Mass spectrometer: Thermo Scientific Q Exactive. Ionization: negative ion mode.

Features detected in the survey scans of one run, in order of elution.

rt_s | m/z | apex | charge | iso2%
352 | 70.927 | 8.4e4 | - | -
352 | 759.499 | 6.5e4 | - | -
352 | 942.513 | 6.3e4 | - | -
353 | 677.997 | 8.9e4 | - | -
353 | 512.997 | 6.0e4 | - | -
353 | 70.965 | 8.4e4 | - | -
353 | 984.006 | 6.2e4 | - | -
353 | 533.659 | 6.3e4 | - | -
354 | 943.345 | 7.1e4 | - | -
354 | 946.504 | 6.3e4 | - | -
354 | 732.997 | 7.5e4 | - | -
354 | 343.498 | 6.8e4 | - | -
355 | 72.923 | 6.0e4 | - | -
356 | 624.661 | 8.3e4 | - | -
356 | 785.335 | 6.4e4 | - | -
356 | 821.669 | 6.5e4 | - | -
356 | 747.669 | 6.4e4 | - | -
357 | 919.507 | 6.3e4 | - | -
357 | 534.990 | 6.0e4 | - | -
357 | 589.326 | 8.9e4 | - | -
357 | 704.499 | 7.2e4 | - | -
357 | 465.652 | 7.2e4 | - | -
357 | 942.681 | 7.2e4 | - | -
357 | 890.009 | 6.4e4 | - | -
358 | 839.668 | 7.0e4 | - | -
358 | 981.008 | 6.1e4 | - | -
358 | 945.342 | 8.9e4 | - | -
358 | 494.483 | 7.7e4 | - | -
358 | 732.665 | 7.7e4 | - | -
358 | 943.345 | 7.3e4 | - | -
358 | 695.000 | 6.7e4 | - | -
358 | 931.259 | 6.6e4 | - | -
359 | 925.677 | 6.4e4 | - | -
359 | 462.490 | 6.0e4 | - | -
359 | 585.998 | 8.3e4 | - | -
359 | 948.004 | 8.0e4 | - | -
360 | 977.350 | 9.4e4 | - | -
360 | 696.330 | 6.5e4 | - | -
360 | 979.679 | 6.4e4 | - | -
360 | 483.986 | 6.1e4 | - | -
360 | 284.268 | 5.9e4 | - | -
360 | 555.322 | 8.9e4 | - | -
360 | 728.671 | 7.8e4 | - | -
360 | 625.326 | 7.0e4 | - | -
360 | 818.341 | 6.6e4 | - | -
360 | 702.501 | 6.4e4 | - | -
360 | 644.327 | 6.3e4 | - | -
360 | 661.994 | 6.0e4 | - | -
361 | 731.999 | 1.6e5 | - | -
361 | 393.649 | 6.6e4 | - | -
361 | 533.658 | 6.5e4 | - | -
362 | 495.662 | 5.8e4 | - | -
362 | 675.667 | 1.1e5 | - | -
362 | 839.503 | 7.3e4 | - | -
362 | 512.997 | 6.2e4 | - | -
362 | 82.030 | 6.1e4 | - | -
363 | 478.660 | 8.1e4 | - | -
363 | 890.010 | 7.1e4 | - | -
363 | 918.507 | 7.0e4 | 2 | -
363 | 534.324 | 6.3e4 | - | -
363 | 930.261 | 6.3e4 | - | -
363 | 698.661 | 9.7e4 | - | -
363 | 799.342 | 8.5e4 | - | -
363 | 926.344 | 9.7e4 | - | -
364 | 694.334 | 9.3e4 | - | -
364 | 787.665 | 9.2e4 | - | -
364 | 679.662 | 7.0e4 | - | -
364 | 699.326 | 6.0e4 | - | -
364 | 70.965 | 8.2e4 | - | -
364 | 704.499 | 7.0e4 | - | -
364 | 622.664 | 8.6e4 | - | -
364 | 836.341 | 6.6e4 | - | -
364 | 924.346 | 5.9e4 | - | -
364 | 407.323 | 5.8e4 | - | -
365 | 980.343 | 7.5e4 | - | -
365 | 621.332 | 6.1e4 | - | -
365 | 590.658 | 5.9e4 | - | -
365 | 656.669 | 7.2e4 | - | -
365 | 891.008 | 6.9e4 | - | -
365 | 917.011 | 6.2e4 | - | -
366 | 942.516 | 5.9e4 | - | -
366 | 533.661 | 5.7e4 | - | -
366 | 919.507 | 6.3e4 | - | -
366 | 728.005 | 9.4e4 | - | -
366 | 925.013 | 6.3e4 | - | -
366 | 759.499 | 5.7e4 | - | -
367 | 927.008 | 8.9e4 | - | -
367 | 331.978 | 6.1e4 | - | -
367 | 931.260 | 5.8e4 | 2 | -
367 | 764.007 | 8.6e4 | - | -
367 | 442.659 | 6.0e4 | - | -
368 | 358.480 | 6.2e4 | - | -
368 | 331.960 | 5.8e4 | - | -
368 | 696.331 | 6.9e4 | - | -
368 | 839.670 | 6.9e4 | - | -
368 | 785.336 | 6.0e4 | - | -
369 | 943.345 | 7.2e4 | - | -
369 | 984.007 | 6.4e4 | - | -
369 | 83.025 | 2.7e5 | - | -
369 | 626.992 | 8.9e4 | - | -
369 | 698.661 | 9.3e4 | - | -
369 | 946.674 | 6.3e4 | - | -
369 | 478.660 | 6.0e4 | - | -
370 | 70.965 | 8.6e4 | - | -
370 | 141.031 | 7.7e4 | - | -
370 | 758.501 | 7.4e4 | - | -
370 | 495.662 | 6.8e4 | - | -
370 | 932.260 | 6.7e4 | - | -
370 | 942.681 | 6.5e4 | - | -
370 | 836.340 | 5.8e4 | - | -
371 | 534.325 | 6.9e4 | - | -
371 | 981.010 | 6.8e4 | - | -
371 | 930.760 | 6.3e4 | - | -
371 | 749.667 | 6.2e4 | - | -
371 | 925.010 | 7.6e4 | - | -
371 | 839.503 | 7.4e4 | - | -
371 | 805.333 | 6.9e4 | - | -
371 | 979.013 | 6.6e4 | - | -
372 | 499.990 | 9.6e4 | - | -
372 | 931.759 | 7.4e4 | - | -
372 | 585.998 | 7.3e4 | - | -
372 | 489.989 | 6.4e4 | - | -
372 | 488.991 | 5.7e4 | - | -
372 | 589.326 | 1.2e5 | - | -
372 | 702.503 | 8.6e4 | - | -
372 | 785.334 | 6.7e4 | - | -
372 | 331.978 | 6.0e4 | - | -
373 | 891.008 | 7.9e4 | - | -
373 | 729.336 | 1.1e5 | - | -
373 | 622.664 | 9.2e4 | - | -
373 | 445.654 | 5.7e4 | - | -
373 | 918.009 | 7.5e4 | 1 | -
373 | 174.964 | 6.6e4 | - | -
373 | 946.671 | 6.5e4 | - | -
373 | 755.506 | 6.2e4 | - | -
373 | 650.497 | 6.2e4 | - | -
373 | 732.998 | 6.1e4 | - | -
374 | 927.674 | 8.3e4 | - | -
374 | 798.676 | 5.9e4 | - | -
374 | 919.507 | 6.2e4 | - | -
374 | 932.757 | 5.8e4 | - | -
375 | 424.991 | 9.5e4 | - | -
375 | 875.337 | 8.4e4 | - | -
375 | 917.010 | 7.6e4 | - | -
375 | 696.331 | 7.3e4 | - | -
375 | 512.997 | 6.5e4 | - | -
375 | 728.671 | 7.7e4 | - | -
375 | 944.675 | 1.2e5 | - | -
375 | 70.965 | 9.0e4 | - | -
375 | 534.325 | 7.1e4 | - | -
375 | 520.984 | 6.8e4 | - | -
376 | 462.489 | 7.5e4 | - | -
376 | 925.677 | 7.2e4 | - | -
376 | 393.650 | 6.4e4 | - | -
376 | 757.502 | 1.0e5 | - | -
376 | 442.659 | 6.9e4 | - | -
376 | 533.661 | 6.8e4 | - | -
376 | 691.338 | 6.5e4 | - | -
376 | 627.990 | 6.3e4 | - | -
376 | 112.914 | 6.2e4 | - | -
376 | 96.009 | 6.2e4 | - | -
377 | 983.340 | 1.0e5 | - | -
377 | 733.995 | 7.7e4 | - | -
377 | 483.985 | 6.6e4 | - | -
377 | 942.513 | 6.0e4 | - | -
377 | 890.010 | 7.4e4 | - | -
377 | 281.249 | 6.7e4 | - | -
377 | 284.268 | 6.7e4 | - | -
378 | 390.321 | 9.6e4 | - | -
378 | 500.655 | 7.2e4 | - | -
378 | 891.007 | 6.8e4 | - | -
378 | 903.758 | 5.9e4 | - | -
378 | 805.333 | 8.0e4 | - | -
378 | 387.478 | 7.5e4 | - | -
378 | 195.888 | 6.2e4 | - | -
378 | 976.684 | 5.8e4 | - | -
378 | 87.946 | 5.8e4 | - | -
378 | 893.006 | 5.7e4 | - | -
378 | 702.502 | 7.2e4 | - | -
379 | 303.013 | 6.7e4 | - | -
380 | 730.668 | 1.3e5 | - | -
380 | 70.926 | 9.9e4 | - | -
380 | 140.922 | 8.1e4 | - | -
380 | 931.759 | 9.5e4 | - | -
380 | 593.500 | 9.1e4 | - | -
380 | 818.341 | 8.5e4 | - | -
380 | 918.008 | 7.8e4 | - | -
380 | 981.008 | 7.7e4 | - | -
380 | 382.984 | 7.5e4 | - | -
380 | 798.675 | 6.9e4 | - | -
380 | 693.668 | 6.6e4 | - | -
380 | 626.992 | 8.0e4 | - | -
380 | 677.997 | 7.1e4 | - | -
380 | 905.256 | 6.1e4 | - | -
381 | 498.658 | 1.0e5 | - | -
381 | 802.336 | 6.1e4 | - | -
381 | 948.005 | 8.3e4 | - | -
381 | 732.665 | 7.3e4 | - | -
381 | 980.343 | 6.7e4 | - | -
381 | 890.508 | 6.1e4 | - | -
